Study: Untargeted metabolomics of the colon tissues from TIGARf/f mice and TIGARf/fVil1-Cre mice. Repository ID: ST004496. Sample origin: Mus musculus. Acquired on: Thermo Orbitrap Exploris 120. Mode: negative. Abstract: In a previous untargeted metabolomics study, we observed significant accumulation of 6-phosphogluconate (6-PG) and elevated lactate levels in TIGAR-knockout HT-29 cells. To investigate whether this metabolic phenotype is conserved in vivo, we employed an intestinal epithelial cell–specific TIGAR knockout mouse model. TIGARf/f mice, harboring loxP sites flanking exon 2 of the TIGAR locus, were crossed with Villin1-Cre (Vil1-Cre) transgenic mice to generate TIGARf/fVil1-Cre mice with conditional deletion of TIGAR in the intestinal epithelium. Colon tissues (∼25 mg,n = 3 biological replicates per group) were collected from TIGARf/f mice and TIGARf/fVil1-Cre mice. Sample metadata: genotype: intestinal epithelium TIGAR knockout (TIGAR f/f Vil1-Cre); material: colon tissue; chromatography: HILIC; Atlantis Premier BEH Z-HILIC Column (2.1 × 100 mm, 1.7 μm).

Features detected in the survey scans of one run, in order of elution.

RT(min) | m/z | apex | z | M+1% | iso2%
5.96 | 646.1677 | 3.8e5 | 1 | 18 | -
5.96 | 165.0405 | 1.5e6 | - | - | -
5.96 | 387.1169 | 1.3e6 | 1 | 12 | -
5.96 | 74.0248 | 1.2e6 | - | - | -
5.96 | 608.2121 | 1.2e6 | 1 | 19 | 8
5.96 | 179.0561 | 1.1e6 | - | - | -
5.96 | 221.0602 | 3.2e6 | 1 | 9 | 6
5.96 | 134.0472 | 9.6e5 | - | - | -
5.96 | 128.0354 | 8.9e5 | - | - | -
5.96 | 769.1268 | 4.2e5 | 1 | 24 | -
5.97 | 87.0087 | 1.2e6 | 1 | 7 | -
5.97 | 203.0674 | 9.9e5 | 1 | 10 | -
5.97 | 134.0176 | 1.2e6 | - | - | -
5.97 | 424.9764 | 5.2e5 | 1 | 11 | -
5.97 | 134.0281 | 4.5e5 | - | - | -
5.98 | 192.0231 | 1.3e6 | 1 | 4 | -
5.98 | 132.0303 | 7.3e5 | - | - | -
5.98 | 209.0303 | 6.6e5 | - | - | -
5.98 | 405.0718 | 5.7e5 | 1 | 16 | -
5.99 | 87.0087 | 1.2e6 | - | - | -
5.99 | 306.0766 | 9.4e5 | 1 | 13 | 6
6.00 | 128.0354 | 8.0e5 | - | - | -
6.00 | 132.0303 | 1.2e6 | - | - | -
6.00 | 230.5297 | 3.7e5 | - | - | -
6.00 | 134.0177 | 1.2e6 | - | - | -
6.00 | 201.0255 | 6.9e5 | - | - | -
6.00 | 462.0665 | 4.8e5 | - | - | -
6.01 | 83.0251 | 5.6e5 | - | - | -
6.02 | 147.0299 | 4.9e5 | 1 | 8 | -
6.04 | 134.0472 | 8.7e5 | - | - | -
6.04 | 536.0688 | 8.1e5 | 1 | 15 | 5
6.05 | 184.0016 | 5.2e5 | - | - | -
6.05 | 288.0838 | 1.0e6 | 1 | 11 | -
6.05 | 83.0251 | 5.4e5 | - | - | -
6.05 | 480.1556 | 4.8e5 | 1 | 23 | -
6.05 | 112.0121 | 4.2e5 | - | - | -
6.06 | 96.9696 | 3.3e6 | - | - | -
6.06 | 134.0472 | 8.3e5 | - | - | -
6.06 | 236.9880 | 5.3e5 | - | - | -
6.07 | 87.0087 | 1.2e6 | - | - | -
6.07 | 129.0194 | 8.9e5 | - | - | -
6.07 | 203.1037 | 1.0e6 | 1 | 11 | -
6.07 | 519.0521 | 8.5e5 | 1 | 13 | -
6.08 | 165.0405 | 2.3e6 | 1 | 6 | 1
6.08 | 294.9934 | 6.9e5 | - | - | -
6.08 | 199.0013 | 5.6e5 | 1 | 7 | -
6.08 | 118.9986 | 3.9e5 | - | - | -
6.08 | 141.0170 | 1.0e6 | - | - | -
6.08 | 313.0041 | 8.8e5 | - | - | -
6.08 | 358.9471 | 6.6e5 | - | - | -
6.09 | 98.9559 | 1.7e6 | - | - | -
6.09 | 378.9713 | 4.2e5 | - | - | -
6.09 | 271.1048 | 4.6e5 | 1 | 11 | -
6.10 | 112.0517 | 3.0e6 | - | - | -
6.10 | 216.9094 | 1.5e6 | - | - | -
6.10 | 289.1154 | 6.7e5 | 1 | 12 | -
6.10 | 377.9930 | 4.3e5 | - | - | -
6.10 | 196.9316 | 3.7e5 | - | - | -
6.10 | 168.0431 | 1.6e6 | - | - | -
6.10 | 79.9573 | 3.8e5 | - | - | -
6.11 | 196.9233 | 1.9e6 | - | - | -
6.11 | 179.0561 | 9.6e5 | - | - | -
6.11 | 97.9595 | 8.0e5 | - | - | -
6.11 | 176.9169 | 5.7e5 | - | - | -
6.11 | 259.8394 | 4.9e5 | - | - | -
6.11 | 196.8853 | 7.0e5 | - | - | -
6.11 | 83.0251 | 5.6e5 | - | - | -
6.12 | 141.0170 | 8.6e5 | - | - | -
6.12 | 231.1350 | 1.4e6 | 1 | 11 | -
6.13 | 174.9374 | 1.5e6 | - | - | -
6.13 | 128.0353 | 1.0e6 | 1 | 8 | -
6.13 | 146.0459 | 8.0e5 | - | - | -
6.13 | 165.0404 | 3.0e6 | - | - | -
6.13 | 173.0091 | 9.0e5 | - | - | -
6.13 | 229.0024 | 7.1e5 | - | - | -
6.13 | 118.9986 | 5.4e5 | - | - | -
6.13 | 282.9531 | 4.3e5 | - | - | -
6.14 | 483.0860 | 1.7e6 | - | - | -
6.14 | 335.9892 | 1.4e6 | 1 | 12 | -
6.14 | 471.0672 | 1.2e6 | - | - | -
6.14 | 434.0984 | 9.2e5 | - | - | -
6.14 | 209.0303 | 6.1e5 | - | - | -
6.14 | 298.0239 | 5.8e5 | - | - | -
6.14 | 543.9444 | 4.0e5 | - | - | -
6.14 | 146.0459 | 2.6e6 | - | - | -
6.14 | 87.0087 | 1.5e6 | - | - | -
6.14 | 422.0871 | 1.0e6 | - | - | -
6.14 | 71.0139 | 9.7e5 | - | - | -
6.14 | 147.0299 | 9.1e5 | - | - | -
6.14 | 558.0164 | 7.2e5 | 2 | 47 | -
6.14 | 427.0058 | 7.2e5 | - | - | -
6.14 | 303.0059 | 4.0e5 | - | - | -
6.14 | 415.0924 | 3.9e5 | - | - | -
6.14 | 102.0561 | 3.8e5 | - | - | -
6.14 | 126.4970 | 3.7e5 | - | - | -
6.14 | 427.0604 | 3.5e5 | - | - | -
6.14 | 211.0013 | 2.6e6 | - | - | -
6.14 | 308.9783 | 1.4e6 | - | - | -
6.14 | 315.0123 | 1.1e6 | - | - | -
6.14 | 360.1043 | 9.3e5 | - | - | -
6.14 | 402.9945 | 8.1e5 | - | - | -
6.14 | 205.0353 | 7.7e5 | - | - | -
6.14 | 296.8823 | 5.3e5 | - | - | -
6.14 | 293.4587 | 4.8e5 | - | - | -
6.14 | 361.1247 | 4.5e5 | - | - | -
6.14 | 305.4692 | 3.7e5 | - | - | -
6.14 | 528.6245 | 3.5e5 | - | - | -
6.15 | 607.9242 | 2.7e6 | 1 | 25 | 17
6.15 | 462.0664 | 1.8e6 | 1 | 16 | -
6.15 | 338.9882 | 1.6e6 | 1 | 8 | -
6.15 | 202.0263 | 1.4e6 | - | - | -
6.15 | 603.9565 | 1.2e6 | - | - | -
6.15 | 524.9615 | 1.0e6 | - | - | -
6.15 | 1045.9386 | 8.6e5 | 1 | 95 | -
6.15 | 166.9751 | 8.3e5 | - | - | -
6.15 | 272.4806 | 8.0e5 | - | - | -
6.15 | 547.9449 | 5.8e5 | - | - | -
6.15 | 536.4476 | 5.8e5 | - | - | -
6.15 | 638.0062 | 5.7e5 | 2 | 56 | -
6.15 | 562.9062 | 5.0e5 | - | - | -
6.15 | 135.0299 | 4.4e5 | - | - | -
6.15 | 591.9817 | 4.3e5 | - | - | -
6.15 | 539.4428 | 4.3e5 | - | - | -
6.15 | 619.4906 | 4.1e5 | - | - | -
6.15 | 1034.9529 | 2.4e6 | 1 | 46 | 19
6.15 | 203.0866 | 2.3e6 | - | - | -
6.15 | 466.0018 | 1.8e6 | 1 | 21 | 15
6.15 | 991.4906 | 1.2e6 | - | - | -
6.15 | 346.0552 | 1.0e6 | - | - | -
6.15 | 278.8717 | 9.7e5 | - | - | -
6.15 | 992.0915 | 8.1e5 | - | - | -
6.15 | 669.9695 | 7.7e5 | 1 | 49 | -
6.15 | 158.9256 | 7.2e5 | - | - | -
6.15 | 272.0000 | 7.0e5 | - | - | -
6.15 | 126.4981 | 7.0e5 | - | - | -
6.15 | 447.9909 | 6.3e5 | - | - | -
6.15 | 319.0436 | 6.3e5 | - | - | -
6.15 | 1012.9833 | 6.0e5 | - | - | -
6.15 | 408.0112 | 5.7e5 | - | - | -
6.15 | 230.5297 | 5.5e5 | - | - | -
6.15 | 86.8290 | 5.4e5 | - | - | -
6.15 | 313.4759 | 5.3e5 | - | - | -
6.15 | 825.7404 | 5.2e5 | 2 | 143 | -
6.15 | 293.4859 | 5.1e5 | 2 | 26 | -
6.15 | 384.9838 | 4.6e5 | - | - | -
6.15 | 789.9454 | 4.3e5 | - | - | -
6.15 | 762.3054 | 4.1e5 | 2 | 82 | -
6.15 | 610.9629 | 3.9e5 | - | - | -
6.15 | 195.0509 | 3.6e5 | - | - | -
6.15 | 132.0302 | 3.5e5 | - | - | -
6.16 | 322.9939 | 2.2e6 | 1 | 11 | -
6.16 | 229.0466 | 1.8e6 | - | - | -
6.16 | 318.0944 | 1.3e6 | 1 | 16 | -
6.16 | 991.8921 | 1.1e6 | - | - | -
6.16 | 538.9492 | 9.3e5 | - | - | -
6.16 | 545.9681 | 9.2e5 | 1 | 31 | 23
6.16 | 264.9756 | 7.4e5 | - | - | -
6.16 | 826.4092 | 7.1e5 | - | - | -
6.16 | 539.9414 | 6.4e5 | - | - | -
6.16 | 826.5763 | 6.1e5 | - | - | -
6.16 | 803.4306 | 6.0e5 | 2 | 86 | -
6.16 | 300.0837 | 5.1e5 | - | - | -
6.16 | 711.0233 | 4.9e5 | - | - | -
6.16 | 545.4317 | 4.0e5 | - | - | -
6.16 | 583.9655 | 3.8e5 | - | - | -
6.16 | 508.0124 | 1.0e6 | 1 | 25 | -
6.16 | 991.2899 | 8.8e5 | - | - | -
6.16 | 349.0536 | 8.2e5 | - | - | -
6.16 | 800.4312 | 7.1e5 | 2 | 55 | -
6.16 | 135.0442 | 5.8e5 | - | - | -
6.16 | 1035.4538 | 5.6e5 | 2 | 195 | -
6.16 | 478.0867 | 4.9e5 | - | - | -
6.16 | 528.2913 | 4.5e5 | - | - | -
6.16 | 260.8607 | 4.2e5 | - | - | -
6.16 | 203.0740 | 3.7e5 | - | - | -
6.16 | 610.1322 | 3.6e5 | - | - | -
6.17 | 529.4580 | 3.1e6 | 2 | 67 | -
6.17 | 609.9608 | 1.6e6 | - | - | -
6.17 | 991.6909 | 1.4e6 | - | - | -
6.17 | 243.0622 | 1.2e6 | - | - | -
6.17 | 304.4706 | 1.1e6 | - | - | -
6.17 | 549.9398 | 9.5e5 | - | - | -
6.17 | 384.5081 | 8.5e5 | 2 | 26 | -
6.17 | 704.2800 | 8.4e5 | 3 | 122 | -
6.17 | 789.4444 | 7.6e5 | - | - | -
6.17 | 284.9783 | 6.5e5 | - | - | -
6.17 | 648.9912 | 5.7e5 | - | - | -
6.17 | 158.9234 | 4.8e5 | - | - | -
6.17 | 312.4591 | 4.6e5 | - | - | -
6.17 | 880.9361 | 4.1e5 | 3 | 113 | -
6.17 | 902.4896 | 4.1e5 | - | - | -
6.17 | 301.4746 | 4.0e5 | - | - | -
6.17 | 241.0595 | 3.4e6 | 1 | 9 | -
6.17 | 523.9900 | 7.1e5 | - | - | -
6.18 | 96.9601 | 2.8e6 | - | - | -
6.18 | 565.9553 | 2.6e6 | - | - | -
6.18 | 535.9463 | 1.6e6 | 1 | 27 | -
6.18 | 825.9080 | 8.1e5 | - | - | -
6.18 | 312.4638 | 7.7e5 | - | - | -
6.18 | 539.4496 | 6.7e5 | 2 | 80 | -
6.18 | 826.0746 | 6.4e5 | - | - | -
6.18 | 393.4897 | 6.0e5 | - | - | -
6.18 | 991.0894 | 5.6e5 | - | - | -
6.18 | 247.0572 | 4.7e5 | - | - | -
6.18 | 826.7424 | 4.4e5 | - | - | -
6.18 | 236.0234 | 1.4e6 | - | - | -
6.18 | 609.1291 | 1.4e6 | - | - | -
6.18 | 304.0787 | 8.8e5 | - | - | -
6.18 | 320.0624 | 7.8e5 | - | - | -
6.18 | 1046.4398 | 6.5e5 | - | - | -
6.18 | 218.0129 | 5.2e5 | - | - | -
6.18 | 304.9714 | 4.3e5 | - | - | -
6.18 | 311.4693 | 4.3e5 | - | - | -
6.19 | 115.0037 | 3.7e6 | 1 | 8 | -
6.19 | 135.0442 | 4.7e5 | - | - | -
6.19 | 217.0030 | 3.4e6 | 1 | 9 | -
6.19 | 393.0717 | 2.6e6 | 1 | 15 | 5
6.19 | 368.9988 | 1.1e6 | - | - | -
6.19 | 625.9357 | 5.7e5 | - | - | -
6.19 | 257.0780 | 1.0e6 | - | - | -
6.19 | 129.0194 | 9.5e5 | - | - | -
6.19 | 173.0091 | 9.1e5 | - | - | -
6.19 | 158.9391 | 5.0e5 | - | - | -
6.20 | 261.9792 | 1.1e6 | - | - | -
6.20 | 88.0404 | 1.8e6 | - | - | -
6.20 | 179.0561 | 1.1e6 | 1 | 11 | -
6.20 | 116.9286 | 4.4e5 | - | - | -
6.21 | 112.0517 | 2.8e6 | - | - | -
6.22 | 88.0404 | 1.8e6 | - | - | -
6.22 | 336.0161 | 8.5e5 | 1 | 8 | 6
6.23 | 400.0486 | 4.8e5 | - | - | -
6.23 | 397.1030 | 8.4e5 | 1 | 14 | -
6.23 | 621.0376 | 5.4e5 | 1 | 17 | -
6.23 | 83.0251 | 5.7e5 | - | - | -
6.23 | 194.9058 | 5.6e5 | - | - | -
6.24 | 165.0405 | 1.2e6 | - | - | -
6.24 | 192.0231 | 1.0e6 | - | - | -
6.24 | 179.0561 | 9.8e5 | - | - | -
6.24 | 112.0517 | 3.0e6 | - | - | -
6.24 | 244.9524 | 4.1e5 | - | - | -
6.25 | 226.9419 | 1.1e6 | - | - | -
6.25 | 370.9781 | 1.0e6 | - | - | -
6.25 | 288.9594 | 3.9e5 | - | - | -
6.25 | 96.9696 | 2.4e6 | - | - | -
6.25 | 284.9110 | 9.3e5 | - | - | -
6.26 | 431.0987 | 3.6e5 | 1 | 19 | -
6.26 | 83.0251 | 5.6e5 | - | - | -
6.27 | 129.0194 | 7.0e5 | - | - | -
6.27 | 254.9912 | 3.7e5 | - | - | -
6.27 | 192.0231 | 1.3e6 | - | - | -
6.27 | 88.9880 | 5.1e5 | - | - | -
6.27 | 154.9751 | 3.6e5 | - | - | -
6.28 | 386.0329 | 2.6e6 | 1 | 10 | 10
6.28 | 338.0665 | 2.3e6 | 1 | 12 | 4
6.28 | 229.0466 | 1.4e6 | 1 | 10 | -
6.28 | 141.0170 | 1.2e6 | - | - | -
6.28 | 247.0572 | 5.0e5 | 1 | 12 | -
6.28 | 303.0835 | 4.1e5 | - | - | -
6.28 | 74.0248 | 7.6e5 | - | - | -
6.28 | 304.0609 | 3.7e5 | - | - | -
6.29 | 154.9751 | 6.3e5 | - | - | -
6.29 | 236.9880 | 5.8e5 | - | - | -
6.29 | 128.0354 | 8.2e5 | - | - | -
6.29 | 129.0193 | 7.0e5 | - | - | -
6.30 | 317.0991 | 2.8e6 | 1 | 13 | -
6.30 | 650.1557 | 6.7e5 | 1 | 29 | 9
6.30 | 168.0302 | 4.8e5 | - | - | -
6.31 | 324.5742 | 3.8e5 | 2 | 24 | -
6.31 | 289.0678 | 1.6e6 | 1 | 14 | 3
6.32 | 179.0561 | 9.2e5 | - | - | -
6.32 | 128.0354 | 8.4e5 | - | - | -
6.32 | 416.1419 | 6.6e5 | - | - | -
6.33 | 141.0170 | 1.2e6 | - | - | -
6.33 | 535.5859 | 8.0e5 | - | - | -
6.33 | 87.0087 | 1.6e6 | - | - | -
6.33 | 85.0295 | 8.0e5 | - | - | -
6.33 | 272.0888 | 3.7e5 | 1 | 9 | -
6.33 | 88.0404 | 1.6e6 | - | - | -
6.33 | 130.9986 | 4.1e5 | - | - | -
6.34 | 168.9894 | 1.1e6 | 1 | 5 | -
6.34 | 261.0729 | 9.8e5 | 1 | 10 | -
6.34 | 83.0251 | 5.9e5 | - | - | -
6.34 | 112.0517 | 2.8e6 | 1 | 6 | -
6.34 | 417.0694 | 1.1e6 | 1 | 14 | 4
6.35 | 96.9696 | 5.5e5 | - | - | -
6.35 | 134.0473 | 1.4e6 | - | - | -
6.36 | 85.0295 | 2.0e6 | - | - | -
6.36 | 535.0843 | 1.9e6 | - | - | -
6.36 | 423.9925 | 4.5e5 | - | - | -
6.37 | 325.5821 | 7.1e5 | 2 | 23 | -
6.37 | 652.1713 | 1.5e6 | 1 | 23 | 8
6.37 | 388.0646 | 9.7e5 | 1 | 19 | -
6.37 | 337.0405 | 3.0e6 | 1 | 9 | 4
6.37 | 133.0143 | 2.0e6 | - | - | -
6.37 | 168.9894 | 1.2e6 | - | - | -
6.38 | 112.0517 | 3.0e6 | - | - | -
6.38 | 293.9972 | 2.2e6 | - | - | -
6.38 | 130.9986 | 1.5e6 | - | - | -
6.38 | 405.0662 | 4.7e5 | 1 | 25 | -
6.38 | 295.9925 | 4.6e5 | - | - | -
6.38 | 295.9975 | 4.3e5 | - | - | -
6.38 | 405.0283 | 3.7e5 | - | - | -
6.38 | 112.0122 | 3.6e6 | 1 | 13 | -
6.39 | 170.0001 | 8.4e5 | - | - | -
6.39 | 319.0299 | 4.8e5 | - | - | -
6.39 | 254.9998 | 4.0e5 | - | - | -
6.39 | 217.0161 | 1.1e6 | - | - | -
6.39 | 179.0562 | 9.8e5 | - | - | -
6.39 | 336.0442 | 8.3e5 | - | - | -
6.39 | 83.0251 | 6.8e5 | - | - | -
6.39 | 126.9888 | 6.8e5 | 1 | 17 | -
6.39 | 405.0158 | 6.7e5 | 1 | 23 | -
6.39 | 101.0244 | 5.0e5 | - | - | -
6.39 | 154.9986 | 4.6e5 | - | - | -
6.40 | 764.0502 | 6.4e5 | 1 | 26 | -
6.40 | 125.0095 | 4.3e5 | 1 | 18 | -
6.40 | 183.0150 | 3.6e5 | - | - | -
6.40 | 620.0201 | 3.0e6 | 1 | 18 | 6
6.40 | 273.0103 | 1.2e6 | 1 | 6 | -
6.41 | 78.9590 | 8.8e5 | - | - | -
6.41 | 372.9702 | 5.6e5 | - | - | -
6.42 | 88.0404 | 1.6e6 | - | - | -
6.42 | 191.0242 | 1.2e6 | - | - | -
6.42 | 406.9919 | 8.7e5 | 1 | 16 | -
6.42 | 358.9593 | 4.1e5 | - | - | -
6.42 | 114.0561 | 3.7e5 | - | - | -
6.42 | 696.9570 | 4.1e5 | 1 | 35 | -
6.43 | 202.0263 | 6.1e5 | - | - | -
6.43 | 623.4995 | 4.5e5 | 2 | 37 | -
6.43 | 410.9135 | 2.1e6 | 1 | 15 | 14
6.43 | 252.9604 | 1.1e6 | - | - | -
6.44 | 504.9306 | 2.5e6 | 1 | 27 | 8
6.44 | 493.9458 | 2.4e6 | 2 | 40 | -
6.44 | 217.0031 | 2.2e6 | 1 | 7 | -
6.44 | 133.0143 | 1.3e6 | - | - | -
6.44 | 746.9156 | 6.4e5 | 2 | 60 | -
6.44 | 461.9246 | 4.8e5 | 1 | 20 | -
6.44 | 442.9746 | 3.9e5 | 1 | 22 | -
6.44 | 266.0895 | 3.8e5 | - | - | -
6.44 | 78.9591 | 2.3e6 | - | - | -
6.44 | 88.0404 | 1.6e6 | - | - | -
6.44 | 505.4304 | 6.8e5 | 2 | 100 | -
6.44 | 184.9547 | 3.6e5 | - | - | -
6.45 | 586.9338 | 9.8e5 | - | - | -
6.45 | 112.0517 | 2.9e6 | - | - | -
6.45 | 129.0194 | 2.8e6 | - | - | -
6.45 | 526.9126 | 8.2e5 | - | - | -
6.46 | 504.9430 | 1.5e6 | 1 | 10 | -
6.46 | 141.0170 | 9.6e5 | 1 | 8 | -
6.47 | 381.0478 | 1.1e6 | 1 | 15 | -
6.48 | 141.0170 | 1.0e6 | - | - | -
6.48 | 74.0248 | 6.4e5 | - | - | -
6.48 | 96.9696 | 4.2e5 | - | - | -
6.48 | 610.1130 | 4.1e5 | - | - | -
6.50 | 134.0473 | 1.1e6 | - | - | -
6.50 | 74.0247 | 6.1e5 | - | - | -
6.51 | 112.0517 | 2.8e6 | - | - | -
6.51 | 141.0170 | 1.1e6 | - | - | -
6.52 | 133.0143 | 2.0e6 | - | - | -
6.52 | 655.1093 | 8.0e5 | 1 | 21 | -
6.53 | 112.0517 | 2.8e6 | - | - | -
6.54 | 558.0379 | 6.1e5 | 2 | 44 | -
6.54 | 353.0038 | 2.9e6 | 1 | 9 | 3
6.54 | 85.0295 | 2.4e6 | - | - | -
6.54 | 175.0248 | 4.1e5 | - | - | -
6.55 | 88.0404 | 1.6e6 | - | - | -
6.55 | 129.0194 | 3.6e6 | 1 | 7 | -
6.55 | 128.0353 | 3.4e6 | - | - | -
6.56 | 273.0922 | 2.0e6 | 1 | 11 | -
6.56 | 634.1302 | 1.3e6 | - | - | -
6.56 | 147.0299 | 9.9e5 | - | - | -
6.56 | 554.1232 | 9.7e5 | 1 | 30 | 12
6.56 | 165.0405 | 8.1e5 | - | - | -
6.56 | 179.0462 | 7.7e5 | - | - | -
6.56 | 308.0722 | 6.0e5 | - | - | -
6.56 | 154.9474 | 4.7e5 | - | - | -
6.56 | 708.0638 | 3.7e5 | - | - | -
6.56 | 296.0635 | 3.4e6 | - | - | -
6.56 | 115.0037 | 1.4e6 | - | - | -
6.56 | 96.9696 | 1.3e6 | - | - | -
6.56 | 991.8920 | 7.2e5 | - | - | -
6.56 | 991.2902 | 7.1e5 | - | - | -
6.56 | 74.0247 | 7.0e5 | - | - | -
6.56 | 665.1556 | 5.5e5 | - | - | -
6.56 | 283.2642 | 4.6e5 | - | - | -
6.56 | 653.1012 | 4.5e5 | - | - | -
6.56 | 255.0817 | 3.9e5 | - | - | -
6.56 | 826.7429 | 3.7e5 | - | - | -
6.56 | 143.0462 | 2.2e6 | 1 | 7 | -
6.56 | 203.0866 | 2.1e6 | - | - | -
6.56 | 275.0174 | 1.6e6 | - | - | -
6.56 | 210.0884 | 9.1e5 | 1 | 15 | -
6.57 | 316.0596 | 1.8e6 | - | - | -
6.57 | 273.0018 | 1.5e6 | - | - | -
6.57 | 991.4904 | 9.6e5 | - | - | -
6.57 | 482.1019 | 9.0e5 | - | - | -
6.57 | 826.4082 | 5.8e5 | - | - | -
6.57 | 152.7875 | 5.7e5 | - | - | -
6.57 | 146.0459 | 5.4e5 | - | - | -
6.57 | 288.0660 | 5.2e5 | - | - | -
